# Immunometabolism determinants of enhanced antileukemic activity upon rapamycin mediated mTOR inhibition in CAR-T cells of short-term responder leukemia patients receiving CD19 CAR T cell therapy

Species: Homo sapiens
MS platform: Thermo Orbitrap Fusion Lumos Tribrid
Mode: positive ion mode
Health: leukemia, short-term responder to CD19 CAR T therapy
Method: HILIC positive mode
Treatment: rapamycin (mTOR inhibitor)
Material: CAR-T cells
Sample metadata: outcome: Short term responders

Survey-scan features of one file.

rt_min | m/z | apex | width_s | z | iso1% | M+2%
10.70 | 477.072 | 8.9e5 | 5 | - | - | -
10.70 | 166.017 | 6.6e5 | 4 | - | - | -
10.70 | 225.208 | 5.9e5 | 16 | 1 | 19 | -
10.70 | 81.045 | 5.7e5 | 14 | - | - | -
10.70 | 687.051 | 4.8e5 | 5 | - | - | -
10.70 | 332.032 | 4.3e5 | 5 | - | - | -
10.70 | 184.980 | 2.6e5 | 6 | - | - | -
10.70 | 672.060 | 2.1e5 | 3 | - | - | -
10.70 | 462.081 | 1.8e5 | 3 | - | - | -
10.70 | 498.047 | 1.8e5 | 3 | - | - | -
10.70 | 266.983 | 1.7e5 | 6 | - | - | -
10.70 | 628.096 | 1.6e5 | 3 | - | - | -
10.70 | 621.106 | 1.6e5 | 3 | - | - | -
10.71 | 118.123 | 1.4e6 | 7 | - | - | -
10.71 | 325.038 | 8.6e5 | 4 | 1 | 11 | -
10.71 | 74.096 | 7.9e5 | 2 | - | - | -
10.71 | 506.045 | 6.5e5 | 5 | 1 | 19 | -
10.71 | 162.998 | 4.6e5 | 5 | - | - | -
10.71 | 118.086 | 3.7e5 | 16 | - | - | -
10.71 | 329.014 | 3.5e5 | 4 | - | - | -
10.71 | 491.054 | 3.1e5 | 3 | - | - | -
10.71 | 310.050 | 2.6e5 | 4 | - | - | -
10.71 | 484.063 | 2.5e5 | 5 | - | - | -
10.71 | 182.997 | 2.5e5 | 4 | - | - | -
10.71 | 307.032 | 2.3e5 | 3 | - | - | -
10.71 | 349.013 | 1.8e5 | 4 | - | - | -
10.71 | 469.071 | 1.6e5 | 3 | - | - | -
10.71 | 173.129 | 1.4e5 | 6 | - | - | -
10.71 | 165.010 | 1.3e5 | 3 | - | - | -
10.71 | 657.069 | 1.2e5 | 3 | - | - | -
10.72 | 133.982 | 3.2e5 | 7 | - | - | -
10.72 | 303.056 | 2.2e5 | 3 | - | - | -
10.72 | 261.131 | 2.1e5 | 19 | - | - | -
10.72 | 495.029 | 1.4e5 | 3 | - | - | -
10.72 | 407.041 | 1.4e5 | 3 | - | - | -
10.72 | 476.064 | 1.4e5 | 2 | - | - | -
10.72 | 252.001 | 1.2e5 | 3 | - | - | -
10.73 | 145.986 | 1.5e5 | 14 | - | - | -
10.73 | 412.980 | 1.4e5 | 5 | - | - | -
10.73 | 586.039 | 1.4e5 | 6 | - | - | -
